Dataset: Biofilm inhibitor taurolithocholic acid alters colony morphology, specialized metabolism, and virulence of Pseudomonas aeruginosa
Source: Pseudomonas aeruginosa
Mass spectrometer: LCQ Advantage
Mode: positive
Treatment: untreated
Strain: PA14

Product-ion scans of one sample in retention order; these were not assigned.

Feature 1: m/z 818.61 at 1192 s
```text
- 443.74	33
- 459.42	18
- 462.00	12
- 463.62	22
- 466.35	40
- 484.77	11
- 568.04	51
- 622.80	64
- 676.85	34
- 678.58	25
- 722.61	28
- 737.96	7
- 772.38	53
- 782.41	4
- 786.22	9
- 794.89	24
- 803.90	35
- 817.10	93
- 818.41	100
```

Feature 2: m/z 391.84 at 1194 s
```text
- 112.54	7
- 148.85	93
- 166.66	39
- 260.39	45
- 278.63	100
```

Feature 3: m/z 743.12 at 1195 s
```text
- 244.65	2
- 324.51	1
- 372.76	1
- 390.74	2
- 400.94	2
- 418.65	2
- 436.13	1
- 438.90	1
- 449.72	1
- 486.66	1
- 527.21	6
- 535.92	3
- 546.76	5
- 549.59	2
- 559.45	1
- 562.36	2
- 563.09	3
- 564.44	13
- 567.84	2
- 576.45	2
- 578.44	13
- 579.89	2
- 595.34	1
- 595.99	1
- 596.98	7
- 603.29	1
- 625.35	1
- 626.32	4
- 628.65	2
- 640.83	1
- 644.32	1
- 661.98	1
- 686.34	1
- 724.79	1
- 736.74	1
- 743.04	100
```

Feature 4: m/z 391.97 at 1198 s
```text
- 112.57	5
- 148.86	97
- 166.68	36
- 180.67	5
- 259.12	5
- 260.32	44
- 278.62	100
- 279.80	5
```

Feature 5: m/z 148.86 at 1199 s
```text
- 72.74	6
- 102.46	4
- 116.49	100
- 130.30	13
- 132.26	8
- 133.49	10
- 134.44	71
- 148.80	84
```

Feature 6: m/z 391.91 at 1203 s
```text
- 148.86	85
- 162.78	4
- 166.65	43
- 259.59	5
- 260.37	44
- 278.63	100
- 279.61	6
```

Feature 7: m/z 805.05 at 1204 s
```text
- 412.95	100
- 413.91	65
- 458.76	5
- 530.08	5
- 591.07	12
- 644.74	10
- 656.14	6
- 759.17	11
- 786.90	12
- 803.44	4
- 805.16	8
```

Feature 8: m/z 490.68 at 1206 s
```text
- 266.63	72
- 279.96	7
- 283.08	6
- 295.63	8
- 298.33	8
- 320.71	7
- 342.64	10
- 364.23	4
- 378.58	100
- 380.75	8
- 392.20	7
- 394.18	5
- 396.07	10
- 409.90	23
- 423.13	5
- 425.91	16
- 435.15	5
- 442.41	5
- 444.79	9
- 445.49	8
- 460.53	5
- 464.08	5
- 468.35	5
- 473.08	6
- 490.56	5
```

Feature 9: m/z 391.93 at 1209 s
```text
- 112.09	5
- 148.83	82
- 166.61	41
- 260.35	46
- 278.64	100
```

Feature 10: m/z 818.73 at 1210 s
```text
- 299.71	33
- 402.81	21
- 426.55	6
- 427.85	4
- 527.02	9
- 578.54	23
- 642.13	37
- 651.75	6
- 667.09	20
- 676.66	19
- 683.22	27
- 684.99	30
- 688.88	5
- 703.99	11
- 729.30	21
- 734.98	90
- 735.83	21
- 755.18	30
- 772.06	39
- 782.07	91
- 785.98	83
- 789.77	26
- 797.68	49
- 799.09	66
- 802.28	29
- 818.39	100
```

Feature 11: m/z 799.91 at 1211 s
```text
- 434.01	19
- 458.73	12
- 471.78	16
- 494.97	24
- 506.13	4
- 617.62	18
- 654.17	27
- 687.86	23
- 701.64	29
- 727.95	10
- 741.63	32
- 756.72	53
- 764.06	27
- 766.87	35
- 776.43	8
- 781.09	22
- 784.63	92
- 787.95	15
- 796.88	11
- 799.97	100
```

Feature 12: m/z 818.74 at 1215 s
```text
- 299.37	41
- 312.49	38
- 427.71	13
- 445.23	34
- 446.37	20
- 486.97	17
- 491.95	39
- 622.45	25
- 623.30	100
- 624.50	100
- 638.64	41
- 689.96	18
- 716.20	23
- 760.46	30
- 772.13	53
- 772.99	18
- 787.09	19
- 790.05	8
- 798.79	65
- 809.38	87
- 813.61	29
```

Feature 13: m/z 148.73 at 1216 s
```text
- 116.54	100
- 134.42	21
- 148.80	45
```

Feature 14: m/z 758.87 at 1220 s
```text
- 266.69	8
- 280.83	32
- 282.41	6
- 298.44	86
- 312.56	9
- 354.59	9
- 358.38	6
- 428.76	45
- 429.69	4
- 502.68	100
- 518.80	5
- 740.58	11
- 758.96	4
```

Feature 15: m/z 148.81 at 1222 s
```text
- 116.48	100
- 134.39	19
- 148.92	21
```

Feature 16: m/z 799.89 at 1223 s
```text
- 211.88	50
- 411.80	48
- 524.07	63
- 552.06	45
- 604.07	9
- 642.75	68
- 646.41	23
- 649.81	25
- 654.50	28
- 684.75	84
- 685.58	38
- 735.06	17
- 735.81	34
- 743.67	67
- 762.68	68
- 764.13	18
- 770.75	61
- 772.56	78
- 780.13	27
- 780.86	83
- 782.09	86
- 799.53	100
- 800.15	73
```

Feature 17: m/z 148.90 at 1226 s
```text
- 115.63	12
- 116.54	100
- 120.39	4
- 129.67	11
- 134.34	17
- 148.93	13
```

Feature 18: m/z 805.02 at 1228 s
```text
- 412.97	86
- 413.97	100
- 575.77	4
- 593.31	4
- 623.62	12
- 805.24	9
```

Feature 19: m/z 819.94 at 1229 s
```text
- 249.73	13
- 412.41	16
- 428.87	8
- 467.23	14
- 524.16	77
- 597.22	9
- 598.15	10
- 619.86	5
- 624.04	11
- 631.04	16
- 635.98	16
- 673.04	20
- 702.93	9
- 716.24	40
- 719.87	3
- 733.08	3
- 746.65	42
- 751.37	23
- 759.06	34
- 769.24	31
- 773.20	78
- 783.82	27
- 791.34	12
- 798.90	11
- 801.10	53
- 803.53	31
- 811.45	72
- 819.79	100
```

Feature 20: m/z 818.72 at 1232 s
```text
- 298.58	27
- 311.93	13
- 313.18	39
- 354.60	19
- 415.80	10
- 494.23	100
- 504.60	21
- 517.09	9
- 551.29	9
- 558.61	14
- 608.58	45
- 622.06	45
- 622.97	27
- 642.02	20
- 650.78	20
- 668.98	19
- 697.01	23
- 736.32	44
- 752.92	31
- 768.69	21
- 772.05	13
- 774.05	31
- 780.43	9
- 781.05	8
- 783.10	25
- 799.87	77
- 801.32	28
- 808.65	50
```

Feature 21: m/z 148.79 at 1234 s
```text
- 116.49	100
- 134.45	39
- 148.81	50
```

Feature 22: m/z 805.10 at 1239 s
```text
- 412.95	100
- 413.97	75
- 609.02	6
- 625.20	7
- 759.27	7
- 767.01	5
- 796.34	6
- 805.46	7
```

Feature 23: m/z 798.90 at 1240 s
```text
- 408.72	34
- 506.41	41
- 584.97	26
- 594.19	10
- 603.75	34
- 611.19	46
- 653.07	29
- 669.75	28
- 681.12	24
- 687.22	20
- 700.52	100
- 714.49	19
- 781.24	13
```

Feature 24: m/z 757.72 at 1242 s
```text
- 248.68	6
- 265.02	5
- 280.85	30
- 282.55	8
- 294.41	7
- 297.11	7
- 298.50	100
- 312.44	41
- 340.28	4
- 344.23	17
- 354.75	20
- 357.35	5
- 358.39	30
- 385.93	7
- 414.70	6
- 428.67	26
- 460.54	6
- 502.71	65
- 506.57	5
- 520.28	7
- 615.98	9
- 627.87	9
- 675.37	11
- 676.56	8
- 700.06	5
- 711.25	4
- 757.77	31
```

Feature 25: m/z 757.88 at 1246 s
```text
- 266.73	5
- 280.70	16
- 297.13	13
- 298.45	100
- 311.49	5
- 312.55	9
- 344.46	5
- 358.38	9
- 414.50	9
- 428.70	52
- 501.96	8
- 502.67	57
- 518.42	5
- 724.50	5
- 757.57	17
```

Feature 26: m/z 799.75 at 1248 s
```text
- 304.39	7
- 329.72	14
- 504.04	5
- 505.85	14
- 546.34	6
- 556.21	8
- 600.30	10
- 604.31	22
- 632.26	8
- 654.47	11
- 733.73	5
- 763.14	14
- 768.16	17
- 777.21	23
- 781.95	4
- 790.17	32
- 799.75	100
```

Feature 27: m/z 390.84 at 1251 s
```text
- 148.84	100
- 166.60	50
- 180.61	4
- 260.35	14
- 278.59	71
```

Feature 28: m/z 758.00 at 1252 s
```text
- 238.28	7
- 266.75	14
- 280.81	15
- 282.52	11
- 296.86	6
- 298.39	100
- 312.41	20
- 344.02	6
- 358.39	28
- 372.35	15
- 414.61	15
- 428.73	51
- 446.50	6
- 460.15	14
- 502.09	7
- 502.76	78
- 518.59	4
- 533.29	9
- 602.08	4
- 652.81	5
- 678.17	7
- 711.85	7
- 743.04	5
```

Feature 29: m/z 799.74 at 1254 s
```text
- 308.85	17
- 312.00	57
- 440.17	38
- 562.08	100
- 576.98	83
- 604.60	47
- 646.45	21
- 652.34	14
- 654.12	4
- 657.31	32
- 696.77	18
- 700.75	43
- 715.28	14
- 742.96	26
- 753.77	23
- 758.56	34
- 762.23	39
- 766.74	12
- 789.80	23
- 800.04	76
```

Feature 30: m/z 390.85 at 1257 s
```text
- 112.53	5
- 148.83	100
- 162.82	6
- 166.65	43
- 180.57	4
- 259.61	5
- 260.39	17
- 278.59	64
```
